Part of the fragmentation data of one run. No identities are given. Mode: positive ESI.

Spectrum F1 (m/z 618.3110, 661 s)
> 137.094 6
> 158.964 22
> 159.970 5
> 162.020 6
> 164.913 6
> 200.957 8
> 207.096 5
> 216.925 5
> 226.949 14
> 245.010 5
> 254.944 7
> 257.090 4
> 265.959 4
> 315.058 20
> 317.057 8
> 318.060 5
> 321.213 4
> 333.069 17
> 334.068 9
> 335.059 15
> 336.065 4
> 336.931 6
> 344.062 6
> 354.158 5
> 401.951 4
> 430.916 5
> 521.221 100
> 522.228 35
> 523.221 58
> 524.222 19
> 575.495 5
> 577.287 10
> 578.292 6
> 579.284 7
> 615.523 5
> 615.567 7

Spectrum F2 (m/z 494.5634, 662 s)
> 111.005 4
> 135.051 5
> 158.962 13
> 195.055 3
> 226.953 11
> 242.284 6
> 242.930 5
> 242.958 3
> 244.079 2
> 252.120 3
> 270.315 9
> 289.919 4
> 291.082 4
> 338.224 4
> 354.895 3
> 369.201 2
> 381.307 4
> 383.938 2
> 460.268 3
> 489.223 2
> 491.859 4
> 492.323 3
> 492.406 3
> 492.574 4
> 494.564 100

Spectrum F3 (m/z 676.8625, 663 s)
> 129.995 20
> 158.964 17
> 159.964 14
> 200.950 18
> 226.951 100
> 249.108 15
> 264.990 22
> 265.960 19
> 294.940 15
> 310.976 16
> 323.120 17
> 335.966 18
> 336.925 78
> 337.946 16
> 362.923 35
> 368.865 15
> 370.200 15
> 401.937 16
> 404.911 41
> 422.897 15
> 430.912 15
> 443.901 14
> 446.883 19
> 469.916 15
> 472.902 51
> 473.903 16
> 474.089 21
> 516.896 14
> 537.901 15
> 539.180 16
> 540.874 16
> 540.904 20
> 585.829 25
> 608.903 30
> 609.842 19
> 675.050 25

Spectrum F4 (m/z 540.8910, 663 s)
> 129.985 20
> 132.992 21
> 138.035 14
> 158.962 18
> 169.090 17
> 173.075 15
> 197.981 49
> 200.951 81
> 202.989 17
> 226.954 64
> 242.072 17
> 265.139 17
> 265.961 28
> 266.968 18
> 268.947 15
> 269.786 19
> 270.983 34
> 271.981 24
> 298.920 14
> 312.047 16
> 312.149 13
> 336.927 100
> 379.930 19
> 385.164 11
> 404.912 14
> 430.923 13
> 443.885 14
> 447.106 12
> 447.877 14
> 469.925 12
> 470.404 14
> 473.911 14
> 503.536 11
> 519.941 20
> 538.575 13
> 538.588 12

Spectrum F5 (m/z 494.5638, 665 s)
> 90.974 5
> 107.963 4
> 114.925 2
> 158.964 10
> 162.916 4
> 185.104 3
> 212.249 3
> 223.103 5
> 226.953 7
> 235.140 7
> 242.289 4
> 246.968 4
> 270.314 5
> 298.295 4
> 320.258 5
> 325.134 4
> 333.226 3
> 358.155 2
> 491.243 3
> 492.169 6
> 492.278 3
> 492.324 2
> 492.355 5
> 492.563 2
> 494.566 100

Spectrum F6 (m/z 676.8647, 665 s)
> 129.993 16
> 133.008 16
> 158.966 60
> 200.954 32
> 216.922 19
> 226.953 100
> 230.932 21
> 239.971 16
> 242.934 19
> 265.962 48
> 268.964 15
> 270.983 18
> 299.744 15
> 319.222 24
> 333.953 16
> 336.930 92
> 337.267 17
> 337.923 28
> 379.922 13
> 401.944 14
> 404.913 66
> 405.102 14
> 407.157 14
> 430.892 14
> 447.896 28
> 449.906 13
> 470.943 35
> 472.904 34
> 483.173 13
> 491.896 20
> 498.886 14
> 540.892 25
> 543.312 14
> 566.889 17
> 608.884 21
> 673.874 21

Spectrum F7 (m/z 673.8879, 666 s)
> 129.988 20
> 132.985 17
> 158.965 56
> 174.939 15
> 200.951 71
> 226.952 100
> 227.960 13
> 263.124 14
> 265.960 88
> 270.969 17
> 294.940 14
> 310.914 15
> 311.922 13
> 336.926 59
> 362.922 29
> 362.965 15
> 369.092 14
> 379.915 13
> 381.304 17
> 394.288 16
> 400.019 22
> 401.943 21
> 404.932 30
> 407.296 17
> 430.913 16
> 431.905 15
> 441.298 21
> 446.914 13
> 447.910 14
> 465.240 17
> 468.224 13
> 498.906 17
> 556.867 19
> 577.235 23
> 629.082 15
> 670.989 18

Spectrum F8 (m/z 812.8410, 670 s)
> 136.107 13
> 150.126 45
> 158.959 17
> 226.955 100
> 242.925 27
> 243.935 15
> 265.958 14
> 266.966 13
> 294.937 12
> 362.929 22
> 378.916 17
> 404.927 23
> 405.930 13
> 430.924 42
> 444.976 15
> 469.929 25
> 469.964 14
> 472.907 29
> 498.942 21
> 516.896 14
> 537.971 13
> 540.899 24
> 558.849 14
> 566.896 27
> 578.985 20
> 580.917 13
> 608.890 29
> 613.145 14
> 634.875 13
> 676.883 13
> 702.871 15
> 702.893 14
> 704.900 14
> 744.451 14
> 790.511 16
> 810.410 14

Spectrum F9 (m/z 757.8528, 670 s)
> 129.990 18
> 158.966 28
> 226.953 100
> 227.956 14
> 263.139 17
> 265.967 16
> 274.177 14
> 294.942 20
> 336.922 14
> 346.224 12
> 349.204 15
> 352.892 15
> 352.899 14
> 362.935 36
> 363.924 13
> 401.934 12
> 420.886 48
> 430.921 43
> 432.925 13
> 443.164 13
> 472.913 16
> 476.193 13
> 482.949 13
> 486.358 13
> 486.911 16
> 488.882 35
> 489.888 18
> 493.176 14
> 500.905 12
> 540.910 33
> 556.903 13
> 559.875 12
> 563.333 16
> 570.859 13
> 608.846 15
> 755.461 23

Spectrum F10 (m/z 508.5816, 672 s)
> 159.968 12
> 226.957 7
> 228.268 8
> 241.202 10
> 243.942 6
> 256.269 10
> 265.962 10
> 267.122 11
> 270.318 9
> 305.139 10
> 329.248 5
> 336.919 8
> 371.164 16
> 372.167 7
> 372.244 6
> 390.105 5
> 406.773 8
> 438.159 9
> 469.697 10
> 473.362 8
> 488.423 6
> 501.805 4
> 505.336 7
> 506.569 6
> 508.581 100

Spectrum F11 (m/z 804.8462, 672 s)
> 158.964 20
> 200.957 16
> 226.952 100
> 227.959 18
> 239.964 18
> 336.937 13
> 362.928 85
> 366.914 15
> 404.908 17
> 430.917 70
> 431.915 13
> 431.969 13
> 432.925 15
> 456.298 22
> 469.378 19
> 472.929 15
> 493.184 13
> 498.911 27
> 499.373 12
> 499.912 14
> 500.931 18
> 504.868 17
> 531.858 14
> 532.918 17
> 566.888 18
> 599.960 15
> 601.218 19
> 634.886 39
> 635.873 28
> 642.636 19
> 650.947 20
> 694.843 19
> 702.873 16
> 770.872 44
> 772.856 14
> 802.438 15

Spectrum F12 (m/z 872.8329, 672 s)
> 90.978 11
> 158.963 12
> 226.954 100
> 249.154 10
> 305.177 9
> 354.895 8
> 362.929 20
> 379.924 10
> 393.295 10
> 401.946 10
> 404.915 12
> 409.237 9
> 430.917 45
> 430.984 10
> 431.911 12
> 494.542 9
> 498.901 18
> 499.928 9
> 532.877 8
> 537.924 11
> 566.899 18
> 568.877 11
> 624.790 8
> 634.866 12
> 650.870 9
> 668.845 9
> 702.848 10
> 702.884 11
> 736.825 8
> 740.850 8
> 741.895 13
> 753.334 8
> 770.851 15
> 818.765 13
> 838.831 18
> 839.879 10

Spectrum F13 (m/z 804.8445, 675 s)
> 158.963 33
> 226.950 100
> 228.953 10
> 242.914 11
> 294.938 22
> 359.327 10
> 362.924 59
> 363.925 11
> 381.290 10
> 420.874 11
> 430.908 68
> 431.906 18
> 432.940 14
> 433.295 10
> 448.754 9
> 469.939 19
> 492.866 12
> 498.897 26
> 537.924 12
> 566.883 34
> 583.846 13
> 600.832 9
> 600.891 9
> 608.850 14
> 609.881 9
> 634.870 10
> 668.098 12
> 669.333 10
> 702.830 29
> 702.855 10
> 702.865 32
> 702.960 15
> 704.867 11
> 770.844 16
> 773.872 10
> 802.588 12

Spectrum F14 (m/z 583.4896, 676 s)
> 107.962 5
> 129.990 7
> 135.002 8
> 158.963 8
> 175.077 4
> 176.952 6
> 200.948 6
> 226.951 27
> 227.054 3
> 227.234 3
> 239.923 4
> 242.927 7
> 243.944 6
> 255.929 9
> 259.009 4
> 265.957 7
> 303.228 10
> 310.041 2
> 331.053 8
> 343.945 5
> 352.890 8
> 359.183 4
> 362.908 5
> 363.921 6
> 368.110 6
> 382.887 7
> 394.876 7
> 439.297 8
> 451.253 5
> 451.532 8
> 454.926 6
> 463.293 5
> 519.265 9
> 547.903 4
> 581.348 5
> 583.487 100

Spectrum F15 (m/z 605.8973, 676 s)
> 129.985 38
> 153.982 14
> 158.963 37
> 197.984 20
> 200.951 100
> 204.146 15
> 205.117 14
> 221.970 9
> 226.949 44
> 230.051 10
> 243.096 15
> 243.934 10
> 244.930 15
> 252.007 9
> 255.110 11
> 265.959 23
> 270.976 11
> 282.272 9
> 298.909 8
> 310.237 11
> 310.921 12
> 334.994 10
> 336.925 66
> 338.354 13
> 361.166 12
> 363.154 13
> 404.917 10
> 429.191 9
> 430.899 11
> 431.412 10
> 432.918 9
> 473.219 11
> 552.768 14
> 557.415 8
> 603.323 9
> 603.430 11

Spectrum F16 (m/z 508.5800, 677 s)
> 106.947 14
> 129.997 16
> 158.963 12
> 162.937 9
> 174.943 17
> 175.956 9
> 200.949 16
> 226.950 19
> 239.966 10
> 241.111 7
> 242.281 11
> 270.316 9
> 283.123 12
> 306.892 9
> 361.947 9
> 372.150 12
> 408.269 12
> 440.292 11
> 441.282 11
> 445.355 11
> 465.254 12
> 478.251 4
> 478.935 4
> 505.178 10
> 505.330 10
> 505.402 9
> 505.728 4
> 506.198 12
> 506.288 5
> 506.404 12
> 507.005 5
> 508.580 100

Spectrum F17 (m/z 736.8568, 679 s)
> 158.964 33
> 221.974 8
> 226.952 100
> 227.955 14
> 242.918 10
> 245.764 8
> 294.937 24
> 294.990 9
> 362.931 44
> 362.976 9
> 364.935 8
> 377.152 9
> 381.291 15
> 393.895 7
> 394.876 9
> 395.821 8
> 401.946 8
> 430.910 34
> 437.176 8
> 491.277 10
> 498.904 42
> 499.907 10
> 507.119 8
> 531.940 8
> 556.865 8
> 566.896 18
> 571.158 11
> 599.102 8
> 634.882 9
> 635.350 8
> 636.876 7
> 672.823 10
> 702.866 23
> 728.796 9
> 733.640 9
> 734.664 9

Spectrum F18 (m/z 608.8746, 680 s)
> 137.008 16
> 158.970 16
> 175.034 16
> 200.950 66
> 201.961 15
> 226.950 93
> 242.924 17
> 249.180 13
> 265.961 29
> 266.976 24
> 268.949 25
> 270.981 12
> 326.898 12
> 336.928 100
> 338.934 16
> 362.932 12
> 378.892 14
> 395.204 14
> 401.947 16
> 403.948 19
> 404.914 28
> 406.953 12
> 407.950 13
> 430.909 21
> 440.871 13
> 446.892 12
> 447.883 17
> 447.923 18
> 470.309 20
> 492.389 11
> 494.931 12
> 498.895 12
> 515.890 15
> 605.520 15
> 606.416 15
> 607.333 21

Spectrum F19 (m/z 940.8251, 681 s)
> 158.964 23
> 200.958 23
> 226.951 100
> 227.960 17
> 355.087 18
> 362.932 38
> 363.929 14
> 378.898 21
> 430.908 25
> 491.370 15
> 498.900 34
> 566.879 28
> 586.880 15
> 601.326 13
> 601.370 21
> 625.154 15
> 634.860 18
> 634.908 16
> 637.892 15
> 650.861 18
> 666.387 18
> 671.365 14
> 702.871 17
> 702.925 14
> 741.877 17
> 763.341 15
> 770.864 22
> 802.322 16
> 805.392 14
> 809.854 15
> 809.894 20
> 872.840 21
> 899.316 17
> 906.845 16
> 937.754 15
> 938.741 17

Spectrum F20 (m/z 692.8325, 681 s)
> 129.982 16
> 140.957 18
> 158.969 26
> 175.941 13
> 200.956 17
> 216.922 51
> 218.919 15
> 226.953 100
> 227.954 15
> 242.931 18
> 264.925 14
> 265.964 31
> 269.000 14
> 271.972 14
> 276.940 14
> 281.934 13
> 294.934 13
> 336.931 19
> 339.926 16
> 341.016 13
> 352.906 28
> 353.914 19
> 354.900 14
> 362.927 25
> 404.919 14
> 418.994 14
> 420.891 13
> 430.920 15
> 448.898 13
> 491.384 87
> 492.378 25
> 502.880 15
> 524.877 13
> 559.351 12
> 627.372 21
> 668.341 13

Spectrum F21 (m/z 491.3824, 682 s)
> 109.105 8
> 116.993 7
> 141.953 6
> 142.965 7
> 148.933 6
> 158.962 7
> 172.043 7
> 216.922 6
> 226.947 12
> 248.942 5
> 261.159 11
> 299.906 7
> 308.906 7
> 339.148 7
> 350.255 8
> 357.161 9
> 429.343 6
> 432.355 7
> 454.748 10
> 471.325 7
> 478.681 7
> 489.193 5
> 489.334 6
> 489.519 6
> 491.385 100

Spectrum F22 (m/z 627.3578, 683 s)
> 158.966 16
> 200.951 25
> 216.923 26
> 218.918 18
> 219.919 8
> 226.952 51
> 227.960 11
> 243.943 13
> 263.137 15
> 270.985 11
> 285.111 12
> 285.935 10
> 303.199 9
> 312.861 12
> 352.892 15
> 353.907 10
> 354.889 9
> 357.168 11
> 362.918 15
> 370.320 10
> 401.951 9
> 430.916 12
> 434.873 10
> 484.521 10
> 491.278 16
> 491.383 100
> 492.387 22
> 510.878 11
> 511.261 9
> 516.874 10
> 548.822 9
> 565.404 9
> 583.429 15
> 586.475 9
> 624.597 10
> 624.845 11

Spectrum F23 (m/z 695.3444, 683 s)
> 158.961 32
> 158.981 25
> 180.078 14
> 200.958 18
> 216.920 42
> 217.925 12
> 226.953 89
> 240.067 15
> 242.924 15
> 268.970 16
> 277.149 15
> 284.913 16
> 294.950 14
> 311.300 13
> 316.185 13
> 352.896 14
> 379.243 14
> 393.181 15
> 401.943 15
> 420.876 14
> 422.874 16
> 430.908 12
> 434.895 14
> 437.198 15
> 445.258 13
> 451.266 16
> 491.383 100
> 492.213 13
> 492.394 29
> 493.384 17
> 559.287 16
> 560.356 12
> 572.867 14
> 583.885 13
> 689.607 15
> 691.454 15

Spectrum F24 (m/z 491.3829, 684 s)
> 140.962 8
> 158.961 17
> 159.065 8
> 160.971 11
> 173.081 8
> 203.906 9
> 216.934 9
> 218.919 10
> 224.082 14
> 225.120 9
> 226.949 19
> 249.190 15
> 252.917 7
> 282.961 10
> 287.195 7
> 289.131 7
> 298.928 6
> 308.238 13
> 341.696 4
> 361.999 7
> 366.904 12
> 386.181 9
> 405.939 4
> 415.802 9
> 429.331 8
> 434.891 9
> 453.789 7
> 481.935 7
> 488.384 9
> 489.308 7
> 489.387 11
> 491.383 100

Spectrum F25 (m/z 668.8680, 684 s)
> 135.010 14
> 137.055 12
> 158.963 59
> 174.937 12
> 226.950 100
> 227.956 21
> 228.958 11
> 238.992 10
> 242.931 12
> 265.962 13
> 283.269 12
> 294.941 22
> 326.902 13
> 336.938 13
> 359.251 12
> 362.927 45
> 363.932 11
> 364.928 21
> 379.900 11
> 396.888 14
> 421.336 14
> 430.912 43
> 431.915 20
> 432.918 11
> 447.916 12
> 465.217 16
> 468.271 13
> 488.873 10
> 491.383 14
> 492.376 11
> 498.900 12
> 530.881 11
> 539.417 15
> 613.047 11
> 638.853 16
> 666.480 13

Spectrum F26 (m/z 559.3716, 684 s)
> 102.019 9
> 132.985 13
> 158.962 32
> 200.956 25
> 216.924 49
> 218.919 13
> 221.113 18
> 226.952 62
> 230.931 10
> 243.934 11
> 249.155 12
> 298.911 16
> 303.137 13
> 311.816 9
> 353.166 12
> 357.149 12
> 364.939 8
> 406.898 13
> 414.845 8
> 434.887 14
> 471.399 13
> 488.850 9
> 491.283 12
> 491.387 100
> 491.498 15
> 491.997 13
> 492.395 61
> 492.837 5
> 493.398 13
> 501.502 19
> 539.107 8
> 557.261 15
> 557.449 16
> 557.496 11

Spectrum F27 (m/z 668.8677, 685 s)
> 90.976 8
> 158.966 14
> 226.951 100
> 227.956 11
> 271.116 8
> 283.262 11
> 285.094 8
> 294.929 14
> 295.932 8
> 301.214 8
> 305.122 9
> 310.212 9
> 311.300 8
> 336.201 9
> 336.916 8
> 362.851 10
> 362.927 26
> 363.948 8
> 399.207 8
> 401.174 8
> 430.915 55
> 431.921 8
> 439.348 10
> 447.907 10
> 453.959 8
> 498.905 22
> 500.892 18
> 502.925 8
> 519.135 12
> 566.888 22
> 568.883 11
> 578.086 8
> 602.054 9
> 611.161 10
> 635.869 10
> 667.359 8

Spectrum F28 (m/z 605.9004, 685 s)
> 129.986 27
> 158.962 19
> 159.972 14
> 161.046 9
> 174.958 28
> 197.977 12
> 200.951 100
> 221.966 14
> 226.951 80
> 236.130 14
> 237.152 9
> 239.962 15
> 265.964 57
> 268.936 15
> 269.078 10
> 281.169 16
> 294.923 15
> 294.946 16
> 298.928 12
> 299.913 17
> 301.179 11
> 302.985 12
> 311.149 12
> 336.927 14
> 362.921 18
> 378.906 11
> 403.209 15
> 438.206 10
> 445.426 10
> 467.389 14
> 498.881 10
> 539.399 12
> 565.224 19
> 603.344 10
> 603.392 11
> 604.297 12

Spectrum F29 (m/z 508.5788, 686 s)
> 129.989 9
> 158.962 26
> 216.963 8
> 226.958 17
> 230.056 7
> 237.100 10
> 242.928 8
> 243.297 6
> 243.946 11
> 247.124 10
> 251.088 9
> 254.893 5
> 256.296 5
> 263.163 7
> 270.315 17
> 270.991 12
> 272.915 7
> 294.933 9
> 313.174 10
> 329.224 7
> 335.223 7
> 371.156 7
> 372.160 15
> 379.797 6
> 394.299 6
> 422.333 9
> 435.211 8
> 437.252 5
> 447.398 6
> 506.337 4
> 506.475 11
> 506.583 8
> 508.583 100

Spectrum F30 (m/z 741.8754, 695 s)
> 132.985 18
> 158.967 29
> 203.040 17
> 226.951 100
> 227.947 19
> 231.008 17
> 242.928 15
> 264.925 15
> 265.964 41
> 270.981 22
> 271.171 17
> 294.949 15
> 311.931 17
> 336.927 60
> 352.919 15
> 362.931 50
> 363.177 17
> 366.377 15
> 379.914 25
> 401.943 16
> 404.912 64
> 422.901 18
> 430.920 19
> 431.941 15
> 434.111 19
> 445.912 15
> 447.899 18
> 485.375 23
> 487.205 18
> 515.892 15
> 540.882 28
> 570.872 15
> 647.857 17
> 684.599 16
> 709.461 19
> 725.914 16

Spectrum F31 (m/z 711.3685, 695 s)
> 158.961 23
> 175.951 20
> 226.954 100
> 230.929 17
> 242.930 15
> 243.946 15
> 265.959 15
> 266.966 13
> 292.221 12
> 310.917 18
> 311.932 14
> 315.948 11
> 336.934 14
> 362.923 15
> 375.897 16
> 408.891 13
> 430.913 28
> 436.860 12
> 441.134 13
> 475.430 15
> 498.889 15
> 498.929 18
> 509.147 14
> 540.966 12
> 541.271 11
> 551.917 20
> 566.862 14
> 570.863 12
> 583.878 25
> 607.917 13
> 612.874 14
> 641.470 14
> 643.544 15
> 651.855 11
> 668.407 12
> 709.390 24

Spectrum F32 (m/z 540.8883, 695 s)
> 129.985 30
> 135.005 10
> 158.967 48
> 161.081 12
> 174.939 19
> 197.990 13
> 200.953 100
> 202.986 12
> 204.088 16
> 208.142 11
> 213.171 8
> 223.847 11
> 226.952 37
> 243.946 18
> 254.257 14
> 259.104 18
> 265.963 18
> 268.944 12
> 277.169 5
> 287.161 14
> 294.938 14
> 299.148 9
> 300.309 21
> 310.931 18
> 336.919 13
> 385.176 16
> 538.312 18
> 538.534 13
> 539.287 12
> 539.356 17

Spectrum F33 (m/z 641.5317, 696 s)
> 104.996 10
> 158.958 16
> 200.958 9
> 226.953 30
> 242.925 11
> 268.948 9
> 269.147 10
> 294.930 9
> 301.210 14
> 307.181 8
> 309.992 8
> 310.921 11
> 336.942 13
> 362.930 9
> 363.235 10
> 371.175 10
> 371.251 10
> 379.915 10
> 380.904 8
> 394.193 9
> 400.210 8
> 430.912 11
> 434.888 8
> 446.885 9
> 447.904 9
> 448.911 8
> 469.927 9
> 481.115 11
> 515.893 9
> 553.444 11
> 576.929 9
> 582.877 10
> 621.785 8
> 633.778 8
> 639.417 8
> 641.535 100

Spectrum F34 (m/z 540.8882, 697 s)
> 106.954 11
> 119.090 18
> 129.988 14
> 135.005 14
> 140.145 12
> 150.125 15
> 158.967 12
> 170.956 11
> 197.978 20
> 198.963 10
> 200.954 100
> 201.947 9
> 203.134 8
> 226.952 60
> 226.978 4
> 242.934 13
> 243.940 14
> 244.954 13
> 265.966 20
> 270.992 20
> 277.143 15
> 289.148 14
> 334.976 10
> 337.242 10
> 378.186 16
> 447.908 14
> 538.299 9
> 538.341 5
> 539.376 9

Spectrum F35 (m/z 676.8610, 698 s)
> 106.949 15
> 129.988 25
> 158.960 33
> 176.947 17
> 197.972 19
> 200.952 32
> 226.952 100
> 228.951 17
> 243.940 23
> 265.961 26
> 268.078 21
> 268.992 18
> 270.974 17
> 294.931 17
> 295.950 16
> 312.904 16
> 313.144 17
> 336.925 47
> 338.937 17
> 339.051 16
> 362.922 26
> 378.892 17
> 380.924 22
> 401.936 16
> 403.958 15
> 404.914 33
> 404.987 16
> 406.964 22
> 430.911 20
> 431.926 16
> 448.899 15
> 472.896 27
> 473.914 16
> 540.930 20
> 612.969 17
> 615.588 17

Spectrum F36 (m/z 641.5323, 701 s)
> 98.921 16
> 150.134 17
> 158.967 15
> 174.938 16
> 225.761 12
> 226.951 68
> 226.984 17
> 230.925 17
> 239.957 14
> 242.136 14
> 242.929 11
> 243.932 38
> 273.186 11
> 277.171 20
> 283.261 15
> 302.024 12
> 305.058 14
> 325.028 12
> 336.918 13
> 337.931 18
> 357.140 11
> 362.933 14
> 369.001 15
> 373.238 21
> 430.913 15
> 446.910 23
> 447.888 10
> 492.383 12
> 520.679 24
> 563.816 17
> 566.897 16
> 573.484 16
> 609.849 17
> 639.689 15
> 639.841 17
> 641.525 100

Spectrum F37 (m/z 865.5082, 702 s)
> 140.961 9
> 158.964 10
> 222.107 9
> 226.952 58
> 249.170 8
> 336.922 9
> 352.899 10
> 362.912 10
> 364.926 12
> 372.962 9
> 430.909 16
> 438.891 9
> 447.897 10
> 453.169 12
> 460.917 8
> 470.930 9
> 488.791 9
> 488.879 17
> 489.037 14
> 502.896 13
> 556.883 9
> 566.904 13
> 595.861 12
> 601.324 11
> 624.818 9
> 634.903 13
> 643.365 14
> 690.870 12
> 693.824 10
> 702.912 12
> 706.848 13
> 733.584 10
> 741.893 10
> 774.829 9
> 839.847 10
> 865.502 100

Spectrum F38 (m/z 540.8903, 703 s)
> 90.974 18
> 129.986 30
> 130.982 14
> 135.005 19
> 135.021 16
> 136.010 13
> 158.963 25
> 168.038 13
> 176.977 14
> 197.971 14
> 198.192 11
> 200.952 100
> 202.952 11
> 226.954 33
> 247.099 16
> 265.964 33
> 270.971 10
> 294.946 17
> 306.030 12
> 336.927 15
> 338.152 6
> 350.825 13
> 420.009 12
> 497.369 16
> 501.230 7
> 501.382 10
> 502.492 9
> 521.559 11
> 524.294 10
> 538.405 7

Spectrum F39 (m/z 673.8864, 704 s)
> 101.884 12
> 129.987 13
> 158.964 22
> 176.935 14
> 188.029 12
> 197.968 17
> 200.953 56
> 207.096 12
> 207.162 17
> 226.949 100
> 227.957 13
> 228.946 11
> 242.922 10
> 264.928 10
> 265.962 40
> 266.971 12
> 268.947 16
> 336.926 31
> 346.166 11
> 354.180 14
> 360.157 11
> 362.919 17
> 369.202 13
> 383.962 13
> 391.211 11
> 404.913 14
> 430.912 11
> 438.105 12
> 443.919 12
> 466.322 15
> 472.908 14
> 475.235 10
> 570.878 15
> 608.511 11
> 670.514 15
> 671.333 12

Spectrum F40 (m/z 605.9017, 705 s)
> 128.949 21
> 129.986 26
> 158.964 49
> 162.944 10
> 174.950 14
> 197.979 15
> 200.955 100
> 213.829 16
> 226.952 72
> 227.957 15
> 263.086 13
> 264.929 10
> 265.963 95
> 268.937 16
> 270.982 13
> 292.154 15
> 294.940 17
> 298.936 10
> 325.167 19
> 335.031 15
> 336.921 18
> 355.013 20
> 356.256 11
> 362.924 15
> 364.085 11
> 366.909 13
> 369.027 10
> 369.199 13
> 370.087 13
> 387.180 12
> 389.254 10
> 404.932 19
> 430.911 29
> 454.911 16
> 481.050 13
> 539.187 19

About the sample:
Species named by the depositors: Scleractinia
Mass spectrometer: maXis
Preparation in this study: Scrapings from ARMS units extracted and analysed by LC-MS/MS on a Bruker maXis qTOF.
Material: ARMS unit scrapings
Method: maXis qTOF LC-MS
Setting: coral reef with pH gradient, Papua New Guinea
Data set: Papua New Guinea pH gradient ARMS
Tags: marine, coral, ARMS
Repository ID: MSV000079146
